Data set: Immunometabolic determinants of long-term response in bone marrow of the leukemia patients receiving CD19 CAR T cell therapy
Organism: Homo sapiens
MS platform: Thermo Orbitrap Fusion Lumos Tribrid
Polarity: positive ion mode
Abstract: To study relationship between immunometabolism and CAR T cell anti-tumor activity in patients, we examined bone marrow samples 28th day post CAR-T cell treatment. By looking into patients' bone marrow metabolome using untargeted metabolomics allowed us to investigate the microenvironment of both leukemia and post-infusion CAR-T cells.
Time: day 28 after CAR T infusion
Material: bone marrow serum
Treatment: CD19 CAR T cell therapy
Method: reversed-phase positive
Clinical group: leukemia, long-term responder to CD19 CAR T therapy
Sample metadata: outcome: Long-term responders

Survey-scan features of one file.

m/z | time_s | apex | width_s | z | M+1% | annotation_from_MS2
139.9879 | 780 | 8.6e8 | 4 | 1 | 4 |
111.0202 | 780 | 5.6e8 | 6 | - | - |
184.9857 | 780 | 4.8e8 | 4 | 1 | 5 |
100.5099 | 780 | 2.7e8 | 5 | - | - |
112.0179 | 780 | 2.3e8 | 4 | - | - |
140.9956 | 780 | 1.4e8 | 4 | 1 | 5 |
143.9589 | 780 | 1.0e8 | 4 | 1 | 4 |
143.9808 | 780 | 4.5e7 | 3 | 1 | 18 |
291.8900 | 780 | 4.1e7 | 4 | - | - |
101.5086 | 780 | 3.9e7 | 7 | - | - |
116.9718 | 780 | 3.6e7 | 4 | - | - |
113.0166 | 780 | 3.5e7 | 6 | - | - |
161.9696 | 780 | 3.3e7 | 4 | - | - |
165.9910 | 780 | 2.9e7 | 5 | 1 | 7 |
207.0175 | 780 | 2.8e7 | 6 | - | - |
310.8983 | 780 | 1.7e7 | 7 | - | - |
156.9906 | 780 | 1.7e7 | 9 | - | - |
100.9566 | 780 | 1.6e7 | 4 | - | - |
101.0115 | 780 | 1.4e7 | 7 | - | - |
101.0100 | 780 | 1.2e7 | 5 | - | - |
209.0129 | 780 | 9.8e6 | 7 | - | - |
127.9677 | 780 | 9.1e6 | 3 | - | - |
158.9860 | 780 | 8.3e6 | 6 | - | - |
114.0165 | 780 | 8.1e6 | 7 | - | - |
312.8938 | 780 | 7.8e6 | 6 | - | - |
140.9857 | 781 | 1.9e8 | 8 | 1 | 6 |
292.8878 | 781 | 1.1e8 | 7 | - | - |
333.9142 | 781 | 5.2e7 | 7 | - | - |
294.8832 | 781 | 4.0e7 | 7 | - | - |
100.9669 | 781 | 2.5e7 | 7 | - | - |
335.9099 | 781 | 1.9e7 | 7 | 1 | 10 |
295.8819 | 781 | 9.1e6 | 4 | - | - |
413.8216 | 781 | 8.6e6 | 7 | - | - |
414.8194 | 781 | 7.1e6 | 7 | - | - |
296.8807 | 781 | 6.8e6 | 6 | - | - |
666.6715 | 781 | 6.0e6 | 5 | - | - |
100.0112 | 781 | 4.9e8 | 7 | - | - |
111.5191 | 781 | 1.8e8 | 8 | - | - |
334.9120 | 781 | 1.6e8 | 7 | - | - |
144.9568 | 781 | 1.3e8 | 7 | 1 | 3 |
293.8856 | 781 | 1.1e8 | 6 | - | - |
116.9619 | 781 | 8.7e7 | 7 | 1 | 2 |
157.9885 | 781 | 5.4e7 | 9 | 1 | 5 |
311.8962 | 781 | 3.8e7 | 6 | - | - |
162.9674 | 781 | 2.3e7 | 7 | - | - |
166.9888 | 781 | 1.8e7 | 7 | - | - |
208.0153 | 781 | 1.3e7 | 8 | - | - |
665.6730 | 781 | 7.6e6 | 6 | - | - |
412.8236 | 781 | 6.8e6 | 7 | - | - |
112.5179 | 781 | 6.4e6 | 6 | - | - |
664.6753 | 781 | 6.3e6 | 6 | - | - |
185.9835 | 782 | 1.9e8 | 8 | 1 | 5 |
141.9935 | 782 | 3.5e7 | 9 | - | - |
112.0185 | 782 | 1.5e8 | 2 | 1 | 1 |
144.9820 | 783 | 7.9e6 | 2 | - | - |
100.5111 | 784 | 1.2e8 | 2 | - | - |
264.1595 | 784 | 8.8e7 | 6 | 1 | 17 | C15H22NO3+
100.5128 | 784 | 2.3e7 | 2 | - | - |
111.0203 | 785 | 3.1e8 | 2 | - | - |
125.9722 | 785 | 6.2e6 | 4 | - | - |
111.5202 | 786 | 9.4e7 | 2 | - | - |
111.5221 | 786 | 1.9e7 | 2 | - | - |
125.9862 | 787 | 1.5e7 | 5 | - | - |
274.9149 | 787 | 9.3e6 | 4 | - | - |
102.0338 | 787 | 8.5e6 | 4 | - | - |
167.0128 | 788 | 8.3e6 | 6 | - | - |
758.5692 | 788 | 7.6e6 | 15 | 1 | 53 | C42H81NO8P+
111.0203 | 788 | 1.2e8 | 3 | - | - |
100.0114 | 789 | 1.3e8 | 2 | - | - |
144.9822 | 789 | 5.7e6 | 10 | - | - |
297.6462 | 790 | 1.9e7 | 7 | 2 | 40 |
297.1470 | 790 | 1.3e7 | 7 | - | - |
267.6470 | 790 | 8.7e6 | 8 | 2 | 29 |
496.3398 | 792 | 2.4e8 | 9 | 1 | 27 | LPC 16:0, C24H50NO7P [M+H]+
223.9886 | 792 | 6.1e6 | 17 | - | - |
165.9829 | 794 | 6.7e6 | 24 | - | - |
522.3552 | 802 | 9.5e6 | 14 | 1 | 30 | LPC 18:1, C26H52NO7P [M+H]+
110.0201 | 808 | 7.9e6 | 20 | - | - |
182.9853 | 810 | 1.0e7 | 20 | 1 | 5 |
128.9507 | 810 | 7.8e6 | 9 | - | - |
141.9586 | 811 | 1.4e7 | 21 | 1 | 3 |
186.9563 | 813 | 1.3e7 | 57 | 1 | 4 |
113.9637 | 813 | 3.6e7 | 19 | 1 | 2 |
154.9903 | 813 | 1.5e7 | 24 | 1 | 5 |
169.9773 | 813 | 9.6e6 | 50 | 1 | 6 |
128.9508 | 813 | 8.6e6 | 3 | - | - |
282.9105 | 829 | 6.8e6 | 21 | - | - |
113.9637 | 830 | 1.5e7 | 3 | - | - |
258.8867 | 831 | 8.5e6 | 14 | 1 | 13 |
113.9637 | 833 | 1.7e7 | 5 | - | - |
128.9507 | 833 | 9.2e6 | 26 | - | - |
137.9874 | 833 | 6.3e6 | 83 | - | - |
158.9613 | 834 | 4.2e7 | 67 | 1 | 3 |
113.9636 | 838 | 1.6e7 | 26 | - | - |
162.9981 | 844 | 6.5e6 | 72 | - | - |
128.9507 | 847 | 7.3e6 | 41 | - | - |
190.9931 | 849 | 7.0e6 | 68 | - | - |
113.9637 | 863 | 9.1e6 | 3 | - | - |
113.9637 | 868 | 8.9e6 | 4 | - | - |
113.9637 | 871 | 8.9e6 | 10 | - | - |
113.9637 | 880 | 7.5e6 | 14 | - | - |
139.9822 | 892 | 2.4e7 | 48 | - | - |
113.9638 | 892 | 7.0e6 | 2 | - | - |
